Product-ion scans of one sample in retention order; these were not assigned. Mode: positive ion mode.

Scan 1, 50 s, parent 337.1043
strong (>30%): 337.1007
medium (5-30%): 107.0719 240.2469 249.9788 261.1281 285.9362 295.0690 299.9176 303.0559 303.0859 308.8961 310.8882 311.1852 335.1516

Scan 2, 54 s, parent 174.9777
strong (>30%): 135.0245 174.9787
medium (5-30%): 137.1122 158.0988

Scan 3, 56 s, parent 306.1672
strong (>30%): 147.0756 175.0702 219.1324 260.9117
medium (5-30%): 113.0651 190.9636 242.1416 263.9029 264.9026 268.1589 271.0197 275.9929 288.1474 304.1071

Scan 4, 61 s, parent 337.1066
strong (>30%): 337.1042
medium (5-30%): 167.1070 203.0907 206.9815 212.9960 264.9963 292.9038 311.8751 312.9009 321.2047 329.1978
weak (<5%): 333.8610

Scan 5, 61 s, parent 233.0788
strong (>30%): 233.0782
medium (5-30%): 192.0284 213.9210 215.0285

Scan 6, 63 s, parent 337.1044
strong (>30%): 337.1029
medium (5-30%): 169.1989 251.1718 279.0693 284.0253 290.8969 319.1931 319.2716 320.9028 335.2166 335.2546

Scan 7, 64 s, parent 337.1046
strong (>30%): 337.1049
medium (5-30%): 175.1591 188.0667 217.1205 277.2126 290.9112 294.9116 307.1342 309.1436 321.9563 326.9161
weak (<5%): 173.0478

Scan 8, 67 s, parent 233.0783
strong (>30%): 233.0785
medium (5-30%): 97.0276 106.0356 115.0357 137.0633 157.0814 176.1396 184.1390 191.9168 202.9217 207.0551 208.9160 213.9193
weak (<5%): 207.0338

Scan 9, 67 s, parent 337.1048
strong (>30%): 203.1774 255.8982 258.8987 318.1772 335.2375
medium (5-30%): 289.8444

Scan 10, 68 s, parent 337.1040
strong (>30%): 337.1056
medium (5-30%): 223.0838 238.8710 272.8761 277.9587 299.9084 300.9635 310.8997
weak (<5%): 328.8672

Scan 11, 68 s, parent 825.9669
strong (>30%): 825.9685
medium (5-30%): 191.9545 266.8942 293.9283 309.9095 350.2011 357.9083 449.9018 488.9679 560.7048 563.9462 583.9367 675.7279 790.0356

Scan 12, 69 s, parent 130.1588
strong (>30%): 130.1606
medium (5-30%): 103.0759

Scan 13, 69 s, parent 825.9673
strong (>30%): 825.9694
medium (5-30%): 245.9786 254.9277 264.8950 317.9458 347.9377 358.9088 432.9115 449.9158 470.9993 579.9354 583.9351 613.0299 655.6768

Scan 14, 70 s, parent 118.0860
strong (>30%): 118.0865
medium (5-30%): 117.8140 118.0669

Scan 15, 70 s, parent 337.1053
strong (>30%): 151.0942 189.0691 244.8619 266.1250 295.0487 301.9159 312.3475 328.8770 335.2159 335.2410
medium (5-30%): 315.9651

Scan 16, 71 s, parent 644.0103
strong (>30%): 644.0098
medium (5-30%): 320.8351 332.8530 336.8431 417.9996 450.9051 463.3206 503.9917 504.8858 560.4550 580.9045 597.2441 602.0269 641.0854

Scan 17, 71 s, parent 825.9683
strong (>30%): 825.9650
medium (5-30%): 263.9070 299.9475 335.8934 337.9023 358.8897 471.2913 502.2713 581.9182 582.9198 583.4520 633.7662 695.9300 696.8598

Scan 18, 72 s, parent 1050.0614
strong (>30%): 129.0528
medium (5-30%): 130.1624 350.0925 551.5298 639.9207 678.2706 717.9652 767.1750 808.7028 811.2178 922.0319 923.0526 1005.9539 1007.9709

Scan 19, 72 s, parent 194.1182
strong (>30%): 135.0463 174.9822 176.9789 177.0771
medium (5-30%): 175.9683

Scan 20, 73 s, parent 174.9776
strong (>30%): 174.9751
medium (5-30%): 106.9958 125.0040 129.9778 133.9792 134.9767 158.0059

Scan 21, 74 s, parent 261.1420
strong (>30%): 131.0507 132.1028 167.1085 170.1222 170.9665 174.9320 201.1196 208.1396 219.0504 243.0202 243.1280 244.1249 245.0870
medium (5-30%): 237.0827

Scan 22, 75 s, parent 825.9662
strong (>30%): 825.9665
medium (5-30%): 261.9110 265.8983 392.8515 469.9124 471.9057 506.7182 581.9305 582.9321 583.9313 593.3301 610.8380 682.3802 693.9547

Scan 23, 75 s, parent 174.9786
strong (>30%): 125.0020 134.9778 154.0714 156.9673 174.9774

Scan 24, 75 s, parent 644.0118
strong (>30%): 644.0153
medium (5-30%): 136.9841 156.0667 176.0641 231.0241 397.0006 415.1524 427.1958 432.9542 442.8406 543.8008 560.7405
weak (<5%): 449.5088 610.0906

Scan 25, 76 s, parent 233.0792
strong (>30%): 233.0811
medium (5-30%): 84.9597 170.0668 178.9390
weak (<5%): 196.0011 198.0013 205.0337

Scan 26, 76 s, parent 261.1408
strong (>30%): 115.0121 132.1010 181.0558 242.9188 244.1229 250.0451
medium (5-30%): 197.0588 199.2206 200.1521 215.0519 245.0849

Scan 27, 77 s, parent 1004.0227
strong (>30%): 943.9966 944.9788
medium (5-30%): 249.0807 413.9074 525.9638 553.0109 563.9391 641.9424 735.6294 789.9760 871.5792 922.0066 923.0479 945.0882

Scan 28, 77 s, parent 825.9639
strong (>30%): 825.9684
medium (5-30%): 227.9385 245.8945 255.9253 263.9088 286.0099 329.0001 350.9520 353.9479 427.9201 459.9600 561.3710 693.9421 695.9282

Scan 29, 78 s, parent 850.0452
strong (>30%): 808.0036
medium (5-30%): 211.9053 292.9948 319.9491 323.0313 336.9366 543.9737 563.9647 675.9777 691.2188 808.0637 808.9966 847.9442 850.0459

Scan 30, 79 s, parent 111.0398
strong (>30%): 90.5255 99.5308
medium (5-30%): 88.0192 97.0279

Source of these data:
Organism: Homo sapiens
Mass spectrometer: maXis
Extract: ethanol-water 1:1
Material: facial skin swab
Method: C18 reverse phase, ESI positive, maXis
Clinical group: healthy
Data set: Shiseido skin samples
Keywords: skin, beauty products
Repository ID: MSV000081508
